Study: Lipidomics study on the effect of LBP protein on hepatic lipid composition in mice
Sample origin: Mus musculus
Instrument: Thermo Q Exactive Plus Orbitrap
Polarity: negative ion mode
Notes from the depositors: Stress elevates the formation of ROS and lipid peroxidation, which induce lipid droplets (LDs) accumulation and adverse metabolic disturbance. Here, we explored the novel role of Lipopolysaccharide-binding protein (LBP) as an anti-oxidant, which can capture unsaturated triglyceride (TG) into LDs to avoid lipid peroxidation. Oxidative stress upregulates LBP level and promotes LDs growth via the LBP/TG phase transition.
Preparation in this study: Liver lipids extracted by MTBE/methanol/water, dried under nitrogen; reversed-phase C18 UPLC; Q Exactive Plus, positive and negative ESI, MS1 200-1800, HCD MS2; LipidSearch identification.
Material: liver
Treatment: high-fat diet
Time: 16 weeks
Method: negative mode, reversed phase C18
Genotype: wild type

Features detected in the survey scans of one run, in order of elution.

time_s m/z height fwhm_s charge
1317 466.8131 4.1e4 12 -
1319 438.8710 4.5e4 8 -
1319 256.8613 4.0e4 95 -
1322 666.8385 5.0e4 35 -
1323 308.9327 5.0e4 46 -
1325 373.8604 4.2e4 64 -
1325 577.8641 3.8e4 22 -
1326 796.7340 5.7e4 28 -
1327 325.2362 3.9e4 22 -
1327 592.7731 3.8e4 26 -
1327 275.1482 3.8e4 138 -
1329 463.8497 4.3e4 98 -
1330 576.8004 7.9e4 42 -
1330 648.7857 4.9e4 11 -
1330 536.8184 4.8e4 26 -
1330 215.1634 4.4e4 77 -
1330 556.8781 4.4e4 65 -
1331 528.8657 4.8e4 49 -
1331 628.8698 4.2e4 53 -
1333 605.8411 4.4e4 68 -
1333 330.8753 4.4e4 91 -
1333 458.8764 3.8e4 49 -
1334 322.8417 4.4e4 39 -
1334 443.8278 4.4e4 14 -
1334 207.9741 3.9e4 12 -
1336 742.7877 4.3e4 14 -
1336 272.8969 3.9e4 22 -
1337 508.8130 4.5e4 24 -
1337 259.9317 4.4e4 34 -
1337 532.8395 4.3e4 46 -
1337 457.8606 4.2e4 22 -
1338 728.7464 5.4e4 38 -
1338 513.3400 4.8e4 82 -
1338 848.7455 4.7e4 34 -
1338 768.7860 4.4e4 39 -
1338 316.0341 4.2e4 46 -
1338 690.7741 3.9e4 6 -
1340 215.0236 5.3e4 31 -
1340 443.8627 4.1e4 41 -
1340 240.9262 3.8e4 30 -
1341 238.9299 4.5e4 49 -
1341 577.8629 4.4e4 15 -
1341 438.8710 3.9e4 31 -
1342 262.8778 4.1e4 68 -
1344 215.9981 3.9e4 5 -
1346 309.1687 4.2e4 64 -
1348 592.7726 5.1e4 65 -
1348 780.8215 3.9e4 92 -
1348 568.8313 3.8e4 16 -
1350 425.9102 3.8e4 34 -
1352 531.8370 4.9e4 80 -
1352 557.8132 3.9e4 61 -
1353 493.8155 4.0e4 93 -
1354 215.0667 4.5e4 55 -
1354 328.9016 4.5e4 58 -
1354 488.8913 4.3e4 59 -
1354 754.8226 3.9e4 12 -
1357 436.8749 8.5e4 7 -
1357 513.3398 5.2e4 53 -
1357 316.8736 4.9e4 73 -
1357 532.8396 4.2e4 18 -
1359 301.5441 5.5e4 53 -
1359 716.7755 4.9e4 14 -
1359 214.9515 4.9e4 37 -
1359 297.1687 4.3e4 146 -
1359 223.0956 3.8e4 66 -
1360 214.9982 1.1e5 80 -
1360 349.8644 7.6e4 15 -
1360 466.8134 6.1e4 15 -
1360 534.8003 5.6e4 37 -
1360 368.9055 3.9e4 14 -
1361 394.8280 7.2e4 45 -
1361 742.7869 5.6e4 16 -
1361 340.8337 4.6e4 7 -
1361 524.7855 4.4e4 15 -
1361 573.7868 4.0e4 14 -
1363 577.8638 4.0e4 24 -
1364 215.0237 4.9e4 24 -
1365 885.5445 7.2e4 12 -
1365 252.7759 6.4e4 12 -
1365 268.7510 6.1e4 12 -
1365 271.0053 4.0e4 87 -
1367 336.8564 1.5e5 11 -
1367 217.1058 4.2e4 93 -
1369 594.8338 3.9e4 41 -
1371 632.8127 7.2e4 7 -
1371 354.7021 4.7e4 45 -
1371 472.3331 4.4e4 51 -
1371 501.8565 4.2e4 16 -
1371 640.8361 4.1e4 9 -
1372 225.8955 1.2e5 8 -
1372 239.9474 9.5e4 7 -
1372 333.8925 5.0e4 87 -
1372 443.8281 4.7e4 34 -
1372 226.8088 4.6e4 8 -
1372 404.8430 4.4e4 18 -
1372 323.1842 4.3e4 28 -
1373 318.8890 4.7e4 76 -
1373 207.9742 3.8e4 49 -
1379 790.7784 4.8e4 20 -
1379 520.8281 3.8e4 23 -
1380 505.7985 5.0e4 22 -
1380 346.0157 4.9e4 64 -
1380 248.9063 4.2e4 8 -
1382 281.2104 3.8e4 15 -
1384 489.8258 4.7e4 64 -
1384 768.7874 4.5e4 27 -
1388 816.7924 4.2e4 30 -
1388 299.2206 3.9e4 83 -
1388 271.0056 3.8e4 16 -
1388 437.8457 3.8e4 26 -
1390 514.8118 5.3e4 11 -
1390 604.8071 4.0e4 15 -
1390 387.8743 3.8e4 100 -
1390 311.1841 3.8e4 11 -
1391 215.0661 4.7e4 53 -
1394 640.8365 4.6e4 16 -
1395 716.7728 5.1e4 38 -
1395 754.8222 4.7e4 48 -
1395 674.8000 4.7e4 79 -
1395 494.6143 4.5e4 31 -
1395 331.1741 4.2e4 28 -
1396 215.0236 4.1e4 10 -
1398 417.8518 4.4e4 14 -
1401 605.8414 4.8e4 36 -
1401 568.8314 4.2e4 11 -
1405 349.8642 4.4e4 38 -
1405 531.8372 4.2e4 29 -
1406 376.9012 4.5e4 29 -
1407 790.7783 4.3e4 37 -
1407 513.3758 3.8e4 10 -
1413 640.8371 4.3e4 8 -
1414 742.7868 3.9e4 23 -
1418 443.8284 4.7e4 26 -
1421 500.8424 4.5e4 13 -
1425 215.0236 4.6e4 23 -
1425 534.8009 4.0e4 18 -
1426 257.2102 4.0e4 77 -
1430 214.9894 5.1e4 19 -
1432 214.9481 4.4e4 18 -
